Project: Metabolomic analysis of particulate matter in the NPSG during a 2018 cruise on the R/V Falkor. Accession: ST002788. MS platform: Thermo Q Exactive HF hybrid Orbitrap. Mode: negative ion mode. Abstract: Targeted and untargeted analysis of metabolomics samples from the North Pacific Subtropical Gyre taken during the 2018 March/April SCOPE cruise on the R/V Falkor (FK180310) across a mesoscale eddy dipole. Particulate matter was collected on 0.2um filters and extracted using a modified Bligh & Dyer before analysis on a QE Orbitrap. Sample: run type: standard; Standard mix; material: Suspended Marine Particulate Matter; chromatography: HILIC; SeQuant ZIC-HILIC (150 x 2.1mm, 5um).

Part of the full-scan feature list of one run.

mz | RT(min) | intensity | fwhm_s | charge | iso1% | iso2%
185.154 | 6.90 | 9.7e4 | 13 | - | - | -
152.970 | 6.91 | 9.3e4 | 13 | - | - | -
61.017 | 6.93 | 4.7e5 | 6 | - | - | -
162.041 | 6.93 | 2.2e5 | 10 | - | - | -
78.918 | 6.93 | 1.5e5 | 78 | - | - | -
171.138 | 6.94 | 1.5e5 | 25 | - | - | -
229.108 | 6.94 | 9.3e4 | 14 | - | - | -
107.933 | 6.97 | 7.9e4 | 10 | - | - | -
363.573 | 6.99 | 1.4e5 | 9 | - | - | -
728.153 | 6.99 | 9.5e4 | 21 | - | - | -
61.004 | 7.00 | 1.9e5 | 24 | - | - | -
133.051 | 7.02 | 3.9e5 | 6 | - | - | -
163.062 | 7.02 | 3.7e5 | 8 | - | - | -
186.078 | 7.02 | 3.6e5 | 7 | - | - | -
171.067 | 7.02 | 3.6e5 | 6 | - | - | -
124.051 | 7.02 | 3.1e5 | 8 | - | - | -
138.066 | 7.02 | 2.9e5 | 9 | - | - | -
95.024 | 7.02 | 2.8e5 | 7 | - | - | -
189.077 | 7.02 | 2.4e5 | 6 | - | - | -
149.046 | 7.02 | 2.3e5 | 8 | - | - | -
198.078 | 7.02 | 2.1e5 | 22 | - | - | -
108.056 | 7.02 | 2.0e5 | 5 | - | - | -
125.035 | 7.02 | 1.9e5 | 6 | - | - | -
227.337 | 7.02 | 1.8e5 | 24 | - | - | -
137.035 | 7.02 | 1.6e5 | 8 | - | - | -
134.071 | 7.02 | 1.6e5 | 18 | - | - | -
149.994 | 7.02 | 1.6e5 | 29 | - | - | -
97.039 | 7.02 | 1.4e5 | 9 | - | - | -
99.019 | 7.02 | 1.2e5 | 7 | - | - | -
165.077 | 7.02 | 1.1e5 | 5 | - | - | -
61.027 | 7.03 | 2.9e5 | 19 | - | - | -
273.098 | 7.03 | 1.2e5 | 14 | - | - | -
226.006 | 7.03 | 8.3e4 | 19 | - | - | -
60.870 | 7.05 | 6.0e5 | 31 | - | - | -
126.997 | 7.05 | 4.9e5 | 8 | - | - | -
126.986 | 7.05 | 2.2e5 | 16 | - | - | -
60.982 | 7.06 | 6.1e5 | 8 | - | - | -
148.043 | 7.06 | 5.4e5 | 16 | - | - | -
168.015 | 7.10 | 2.7e5 | 21 | - | - | -
61.036 | 7.10 | 1.2e5 | 5 | - | - | -
229.108 | 7.11 | 1.2e5 | 11 | - | - | -
136.039 | 7.13 | 2.1e5 | 14 | - | - | -
206.034 | 7.14 | 1.2e5 | 13 | - | - | -
79.956 | 7.16 | 1.2e5 | 14 | - | - | -
213.073 | 7.16 | 9.4e4 | 36 | - | - | -
144.056 | 7.17 | 1.3e5 | 10 | - | - | -
263.114 | 7.17 | 9.3e4 | 16 | - | - | -
187.061 | 7.17 | 8.8e4 | 6 | - | - | -
172.062 | 7.17 | 8.6e4 | 5 | - | - | -
136.990 | 7.17 | 6.8e4 | 5 | - | - | -
60.967 | 7.19 | 4.1e5 | 8 | - | - | -
60.947 | 7.20 | 2.9e5 | 68 | - | - | -
123.901 | 7.20 | 2.7e5 | 140 | - | - | -
61.036 | 7.20 | 2.2e5 | 29 | - | - | -
60.974 | 7.20 | 1.5e5 | 49 | - | - | -
61.003 | 7.22 | 2.8e5 | 19 | - | - | -
152.970 | 7.22 | 1.1e5 | 33 | - | - | -
158.007 | 7.22 | 8.0e4 | 6 | - | - | -
214.081 | 7.25 | 7.9e4 | 8 | - | - | -
60.974 | 7.26 | 1.7e5 | 35 | - | - | -
61.004 | 7.26 | 1.6e5 | 6 | - | - | -
107.933 | 7.26 | 1.4e5 | 8 | - | - | -
60.870 | 7.28 | 4.2e5 | 14 | - | - | -
121.040 | 7.28 | 1.2e5 | 10 | - | - | -
256.236 | 7.28 | 9.7e4 | 5 | - | - | -
242.078 | 7.29 | 1.6e5 | 16 | - | - | -
134.960 | 7.31 | 3.7e5 | 102 | - | - | -
333.156 | 7.31 | 1.1e5 | 31 | - | - | -
157.997 | 7.32 | 1.5e5 | 25 | - | - | -
113.060 | 7.32 | 8.0e4 | 6 | - | - | -
348.870 | 7.34 | 1.2e5 | 15 | - | - | -
171.138 | 7.34 | 7.1e4 | 7 | - | - | -
119.975 | 7.35 | 2.8e5 | 14 | - | - | -
61.027 | 7.35 | 2.7e5 | 34 | - | - | -
96.984 | 7.35 | 9.4e4 | 6 | - | - | -
89.023 | 7.37 | 9.7e4 | 11 | - | - | -
336.327 | 7.38 | 8.1e4 | 6 | - | - | -
144.056 | 7.41 | 1.5e5 | 9 | - | - | -
93.008 | 7.41 | 1.3e5 | 8 | - | - | -
213.089 | 7.41 | 1.3e5 | 9 | - | - | -
117.091 | 7.41 | 9.8e4 | 6 | - | - | -
291.145 | 7.41 | 9.6e4 | 20 | - | - | -
164.082 | 7.41 | 8.0e4 | 6 | - | - | -
162.078 | 7.41 | 7.5e4 | 7 | - | - | -
100.039 | 7.43 | 1.3e5 | 53 | - | - | -
92.024 | 7.46 | 6.5e5 | 4 | - | - | -
66.009 | 7.46 | 5.6e5 | 6 | - | - | -
82.029 | 7.46 | 5.3e5 | 6 | - | - | -
81.045 | 7.46 | 5.0e5 | 4 | - | - | -
68.013 | 7.46 | 4.8e5 | 10 | - | - | -
65.997 | 7.46 | 4.5e5 | 7 | - | - | -
133.051 | 7.46 | 4.3e5 | 6 | - | - | -
163.062 | 7.46 | 4.2e5 | 10 | - | - | -
150.066 | 7.46 | 4.1e5 | 10 | - | - | -
122.035 | 7.46 | 3.3e5 | 5 | - | - | -
98.024 | 7.46 | 3.0e5 | 17 | - | - | -
110.035 | 7.46 | 2.9e5 | 8 | - | - | -
99.019 | 7.46 | 2.4e5 | 6 | - | - | -
95.024 | 7.46 | 2.4e5 | 6 | - | - | -
134.071 | 7.46 | 2.0e5 | 18 | - | - | -
146.071 | 7.46 | 1.6e5 | 6 | - | - | -
137.035 | 7.46 | 1.5e5 | 16 | - | - | -
125.035 | 7.46 | 1.5e5 | 9 | - | - | -
121.040 | 7.46 | 1.5e5 | 16 | - | - | -
202.073 | 7.46 | 1.4e5 | 6 | - | - | -
149.046 | 7.46 | 1.2e5 | 8 | - | - | -
186.025 | 7.46 | 7.4e4 | 7 | - | - | -
119.060 | 7.48 | 9.7e4 | 10 | - | - | -
60.957 | 7.49 | 2.3e5 | 17 | - | - | -
103.039 | 7.49 | 1.1e5 | 48 | - | - | -
97.040 | 7.51 | 1.6e5 | 10 | - | - | -
153.039 | 7.52 | 2.3e5 | 13 | - | - | -
74.024 | 7.54 | 1.7e5 | 31 | - | - | -
137.940 | 7.54 | 1.3e5 | 21 | - | - | -
307.140 | 7.54 | 1.1e5 | 7 | - | - | -
89.023 | 7.54 | 9.8e4 | 31 | - | - | -
150.041 | 7.55 | 5.4e5 | 14 | - | - | -
60.982 | 7.55 | 4.1e5 | 4 | - | - | -
227.336 | 7.55 | 1.8e5 | 19 | - | - | -
115.039 | 7.55 | 1.2e5 | 23 | - | - | -
160.097 | 7.57 | 1.7e5 | 12 | - | - | -
60.974 | 7.57 | 1.6e5 | 14 | - | - | -
61.009 | 7.57 | 1.5e5 | 30 | - | - | -
72.008 | 7.57 | 1.2e5 | 23 | - | - | -
125.899 | 7.60 | 1.5e5 | 101 | - | - | -
61.009 | 7.61 | 1.9e5 | 9 | - | - | -
113.060 | 7.61 | 8.9e4 | 8 | - | - | -
293.176 | 7.63 | 8.9e4 | 15 | - | - | -
102.055 | 7.64 | 3.0e5 | 14 | - | - | -
229.108 | 7.64 | 9.8e4 | 6 | - | - | -
120.056 | 7.66 | 6.3e5 | 5 | - | - | -
105.045 | 7.66 | 5.7e5 | 4 | - | - | -
171.067 | 7.66 | 4.8e5 | 5 | - | - | -
133.051 | 7.66 | 4.1e5 | 8 | - | - | -
68.013 | 7.66 | 3.5e5 | 8 | - | - | -
147.067 | 7.66 | 3.0e5 | 15 | - | - | -
162.067 | 7.66 | 3.0e5 | 5 | - | - | -
144.056 | 7.66 | 2.4e5 | 5 | - | - | -
160.051 | 7.66 | 1.4e5 | 7 | - | - | -
149.046 | 7.66 | 1.4e5 | 12 | - | - | -
119.024 | 7.66 | 1.4e5 | 15 | - | - | -
99.019 | 7.66 | 1.3e5 | 17 | - | - | -
97.039 | 7.66 | 1.3e5 | 15 | - | - | -
190.073 | 7.66 | 1.0e5 | 5 | - | - | -
202.073 | 7.66 | 9.6e4 | 9 | - | - | -
135.055 | 7.66 | 8.1e4 | 11 | - | - | -
161.046 | 7.66 | 8.0e4 | 5 | - | - | -
130.040 | 7.67 | 5.6e5 | 5 | - | - | -
131.035 | 7.67 | 4.2e5 | 5 | - | - | -
148.051 | 7.67 | 3.8e5 | 4 | - | - | -
123.055 | 7.67 | 3.8e5 | 8 | - | - | -
134.035 | 7.67 | 3.6e5 | 15 | - | - | -
186.078 | 7.67 | 2.6e5 | 5 | - | - | -
124.051 | 7.67 | 2.3e5 | 18 | - | - | -
95.024 | 7.67 | 1.8e5 | 16 | - | - | -
96.056 | 7.67 | 1.2e5 | 16 | - | - | -
118.040 | 7.69 | 4.6e5 | 15 | - | - | -
121.051 | 7.69 | 4.1e5 | 31 | - | - | -
147.048 | 7.69 | 1.5e5 | 20 | - | - | -
165.018 | 7.69 | 1.4e5 | 75 | - | - | -
146.035 | 7.69 | 1.1e5 | 12 | - | - | -
103.039 | 7.69 | 7.3e4 | 6 | - | - | -
61.027 | 7.70 | 2.8e5 | 32 | - | - | -
61.009 | 7.70 | 1.2e5 | 15 | - | - | -
117.091 | 7.72 | 9.8e4 | 18 | - | - | -
227.339 | 7.73 | 1.7e5 | 33 | - | - | -
193.973 | 7.73 | 1.1e5 | 30 | - | - | -
201.077 | 7.75 | 1.6e5 | 46 | - | - | -
183.067 | 7.75 | 1.5e5 | 14 | - | - | -
184.062 | 7.75 | 1.1e5 | 20 | - | - | -
136.076 | 7.75 | 8.3e4 | 8 | - | - | -
105.045 | 7.76 | 5.2e5 | 10 | - | - | -
60.967 | 7.76 | 2.2e5 | 10 | - | - | -
157.015 | 7.76 | 1.3e5 | 33 | - | - | -
131.035 | 7.78 | 5.0e5 | 8 | - | - | -
157.051 | 7.78 | 4.5e5 | 15 | - | - | -
60.870 | 7.78 | 4.3e5 | 6 | - | - | -
121.040 | 7.78 | 1.5e5 | 9 | - | - | -
60.974 | 7.78 | 1.3e5 | 7 | - | - | -
202.073 | 7.78 | 1.3e5 | 6 | - | - | -
133.040 | 7.78 | 1.3e5 | 15 | - | - | -
187.062 | 7.78 | 1.1e5 | 29 | - | - | -
173.045 | 7.79 | 5.6e5 | 30 | - | - | -
172.957 | 7.79 | 5.1e5 | 4 | - | - | -
140.965 | 7.79 | 5.0e5 | 75 | - | - | -
85.998 | 7.79 | 4.7e5 | 5 | - | - | -
66.009 | 7.79 | 4.6e5 | 7 | - | - | -
562.874 | 7.79 | 4.0e5 | 4 | - | - | -
249.970 | 7.79 | 3.2e5 | 4 | - | - | -
129.018 | 7.79 | 3.2e5 | 5 | - | - | -
348.870 | 7.79 | 3.0e5 | 6 | - | - | -
346.872 | 7.79 | 2.9e5 | 8 | - | - | -
105.959 | 7.79 | 2.8e5 | 4 | - | - | -
154.946 | 7.79 | 2.6e5 | 10 | - | - | -
231.087 | 7.79 | 2.2e5 | 10 | - | - | -
217.108 | 7.79 | 2.1e5 | 7 | - | - | -
172.976 | 7.79 | 2.0e5 | 9 | - | - | -
263.114 | 7.79 | 1.8e5 | 12 | - | - | -
143.070 | 7.79 | 1.8e5 | 39 | - | - | -
121.028 | 7.79 | 1.6e5 | 85 | - | - | -
